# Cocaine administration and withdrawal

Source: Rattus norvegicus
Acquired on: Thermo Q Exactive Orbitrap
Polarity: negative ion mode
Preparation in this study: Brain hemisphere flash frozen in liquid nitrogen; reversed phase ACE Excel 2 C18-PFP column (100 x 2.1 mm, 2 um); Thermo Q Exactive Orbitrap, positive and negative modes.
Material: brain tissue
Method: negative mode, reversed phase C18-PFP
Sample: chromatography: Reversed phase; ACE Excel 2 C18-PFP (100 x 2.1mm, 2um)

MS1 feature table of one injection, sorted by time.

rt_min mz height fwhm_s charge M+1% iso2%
0.65 482.8 2.1e4 2 - - -
0.65 440.0 2.0e4 4 - - -
0.65 613.8 2.0e4 3 - - -
0.65 807.1 2.0e4 2 1 73 -
0.65 678.8 2.0e4 2 - - -
0.65 763.9 2.0e4 3 - - -
0.65 370.5 2.0e4 3 - - -
0.65 290.1 1.9e4 6 - - -
0.65 725.8 1.9e4 2 - - -
0.65 740.1 1.9e4 4 - - -
0.65 914.3 1.8e4 3 - - -
0.65 710.9 1.8e4 4 - - -
0.65 641.0 1.8e4 4 - - -
0.65 465.0 1.7e4 4 - - -
0.65 500.8 1.7e4 3 - - -
0.65 856.9 1.7e4 2 - - -
0.65 255.2 1.7e4 4 - - -
0.65 630.8 1.7e4 2 - - -
0.65 682.9 1.7e4 3 - - -
0.65 614.8 1.6e4 2 - - -
0.65 481.9 1.6e4 4 - - -
0.65 223.1 1.6e4 4 - - -
0.65 462.0 1.5e4 4 - - -
0.65 638.0 1.5e4 3 - - -
0.65 533.9 1.5e4 6 - - -
0.65 512.9 1.4e4 3 - - -
0.65 924.6 1.4e4 3 - - -
0.65 978.2 1.4e4 3 - - -
0.66 550.1 3.8e4 2 - - -
0.66 841.2 3.7e4 2 - - -
0.66 868.6 3.6e4 2 - - -
0.66 418.8 3.3e4 3 - - -
0.66 880.5 3.2e4 4 - - -
0.66 415.9 2.9e4 2 - - -
0.66 417.8 2.9e4 2 - - -
0.66 973.7 2.9e4 3 - - -
0.66 218.9 2.8e4 4 - - -
0.66 699.7 2.8e4 3 - - -
0.66 439.0 2.7e4 3 - - -
0.66 217.1 2.7e4 4 - - -
0.66 651.8 2.6e4 3 - - -
0.66 783.1 2.6e4 4 1 79 -
0.66 903.9 2.5e4 3 - - -
0.66 823.0 2.5e4 3 - - -
0.66 883.7 2.4e4 4 - - -
0.66 835.0 2.4e4 3 - - -
0.66 560.7 2.4e4 3 - - -
0.66 480.9 2.4e4 2 - - -
0.66 803.4 2.3e4 4 - - -
0.66 727.7 2.3e4 2 1 50 -
0.66 674.0 2.3e4 3 - - -
0.66 203.0 2.3e4 3 - - -
0.66 681.9 2.3e4 4 - - -
0.66 383.8 2.3e4 4 - - -
0.66 510.9 2.2e4 4 - - -
0.66 695.0 2.1e4 4 - - -
0.66 745.8 2.1e4 4 - - -
0.66 254.1 2.1e4 4 - - -
0.66 421.9 2.0e4 5 - - -
0.66 874.3 2.0e4 3 - - -
0.66 820.6 2.0e4 3 - - -
0.66 501.1 2.0e4 3 - - -
0.66 906.6 1.9e4 3 - - -
0.66 313.2 1.9e4 2 - - -
0.66 499.8 1.9e4 4 - - -
0.66 477.9 1.9e4 5 - - -
0.66 504.1 1.8e4 6 - - -
0.66 626.9 1.8e4 4 - - -
0.66 790.9 1.8e4 4 - - -
0.66 536.9 1.8e4 4 - - -
0.66 447.1 1.7e4 6 - - -
0.66 765.0 1.7e4 3 - - -
0.66 412.1 1.7e4 4 - - -
0.66 452.8 1.6e4 2 - - -
0.66 459.9 1.6e4 5 - - -
0.66 600.0 1.6e4 4 - - -
0.66 553.9 1.5e4 4 - - -
0.66 921.4 1.5e4 4 - - -
0.66 631.9 1.5e4 6 - - -
0.66 641.8 1.4e4 4 - - -
0.66 901.8 1.2e4 6 - - -
0.66 639.0 1.2e4 5 - - -
0.66 933.2 1.2e4 4 - - -
0.66 443.0 3.7e4 2 - - -
0.66 837.8 3.7e4 3 1 55 -
0.66 331.1 3.6e4 2 - - -
0.66 396.2 3.6e4 3 - - -
0.66 750.5 3.2e4 3 - - -
0.66 442.1 3.2e4 3 - - -
0.66 437.1 3.2e4 3 - - -
0.66 423.9 3.1e4 3 - - -
0.66 410.0 3.0e4 3 - - -
0.66 435.0 2.9e4 4 - - -
0.66 958.7 2.9e4 4 - - -
0.66 171.0 2.6e4 2 - - -
0.66 328.3 2.5e4 4 - - -
0.66 987.9 2.5e4 4 1 92 -
0.66 680.7 2.4e4 2 - - -
0.66 277.1 2.4e4 2 - - -
0.66 543.0 2.4e4 4 - - -
0.66 153.1 2.4e4 4 - - -
0.66 842.5 2.3e4 2 - - -
0.66 706.8 2.3e4 3 - - -
0.66 618.9 2.2e4 6 - - -
0.66 754.0 2.2e4 4 - - -
0.66 828.6 2.1e4 4 - - -
0.66 755.8 2.1e4 5 - - -
0.66 873.7 2.1e4 5 - - -
0.66 226.0 2.1e4 3 - - -
0.66 538.8 2.0e4 6 - - -
0.66 863.1 1.9e4 4 - - -
0.66 479.0 1.8e4 3 - - -
0.66 460.8 1.8e4 4 - - -
0.66 584.0 1.8e4 4 - - -
0.66 567.9 1.8e4 4 - - -
0.66 494.9 1.6e4 4 - - -
0.66 148.2 1.6e4 2 - - -
0.66 616.9 1.6e4 4 - - -
0.66 735.1 1.5e4 4 - - -
0.66 960.5 1.5e4 3 - - -
0.66 514.0 1.5e4 4 - - -
0.66 893.1 1.5e4 3 - - -
0.66 587.4 1.4e4 3 - - -
0.66 496.8 1.4e4 4 - - -
0.66 941.6 1.4e4 3 - - -
0.67 90.1 3.6e4 3 - - -
0.67 349.0 3.3e4 4 - - -
0.67 411.1 3.3e4 2 - - -
0.67 351.9 3.2e4 3 - - -
0.67 130.1 3.2e4 2 - - -
0.67 282.1 2.4e4 4 - - -
0.67 406.0 2.3e4 4 - - -
0.67 896.7 2.0e4 3 1 77 -
0.67 604.1 2.0e4 3 1 56 -
0.67 922.6 1.9e4 2 - - -
0.67 231.1 1.9e4 4 - - -
0.67 927.8 1.8e4 5 - - -
0.67 369.9 1.8e4 4 - - -
0.67 595.8 1.7e4 3 - - -
0.67 816.0 1.6e4 4 - - -
0.67 327.9 1.6e4 6 - - -
0.67 328.7 1.5e4 2 - - -
0.67 964.9 1.5e4 3 - - -
0.67 722.8 1.4e4 5 - - -
0.67 606.9 1.4e4 2 - - -
0.67 242.1 1.3e4 4 - - -
0.67 713.1 1.2e4 2 - - -
0.68 307.2 3.8e4 4 - - -
0.68 395.0 3.7e4 3 - - -
0.68 317.4 3.4e4 4 - - -
0.68 588.6 3.3e4 4 - - -
0.68 355.0 3.1e4 4 - - -
0.68 274.1 2.9e4 5 - - -
0.68 487.0 2.6e4 4 - - -
0.68 281.0 2.5e4 5 - - -
0.68 468.9 2.4e4 2 - - -
0.68 413.0 2.4e4 1 - - -
0.68 264.0 2.3e4 1 - - -
0.68 831.9 2.0e4 4 - - -
0.68 622.9 1.8e4 1 - - -
0.68 766.8 1.5e4 5 - - -
0.68 931.6 1.5e4 2 - - -
0.68 151.1 1.4e4 4 - - -
0.68 919.0 1.1e4 2 - - -
0.69 273.0 3.2e4 3 - - -
0.69 433.0 2.2e4 5 - - -
0.69 569.1 2.2e4 3 - - -
0.69 257.1 2.0e4 2 - - -
0.69 848.4 1.9e4 4 - - -
0.69 121.0 1.7e4 4 - - -
0.69 194.1 1.3e4 2 - - -
0.69 700.9 1.3e4 2 - - -
0.69 103.0 3.8e4 2 - - -
0.69 363.0 3.5e4 2 - - -
0.69 769.0 3.5e4 3 1 42 -
0.69 578.8 3.5e4 4 - - -
0.69 904.9 3.4e4 3 - - -
0.69 707.9 3.3e4 4 - - -
0.69 189.1 3.2e4 2 - - -
0.69 562.9 3.2e4 2 - - -
0.69 552.9 2.7e4 2 - - -
0.69 205.0 2.7e4 4 - - -
0.69 704.9 2.2e4 6 - - -
0.69 176.1 1.1e4 2 - - -
0.69 780.9 1.1e4 4 - - -
0.69 907.1 1.0e4 2 - - -
0.70 698.9 3.5e4 2 - - -
0.70 539.9 3.2e4 6 - - -
0.70 721.1 2.1e4 4 1 25 -
0.70 898.8 1.4e4 2 - - -
0.70 237.9 7.0e3 3 - - -
0.70 863.7 6.1e3 2 - - -
0.70 692.0 2.8e4 6 - - -
0.70 531.1 2.8e4 3 - - -
0.70 882.3 2.6e4 2 - - -
0.70 872.6 1.8e4 4 - - -
0.70 96.9 1.4e4 7 - - -
0.70 714.2 1.4e4 4 - - -
0.71 779.5 3.5e4 2 - - -
0.71 940.9 3.5e4 2 1 30 -
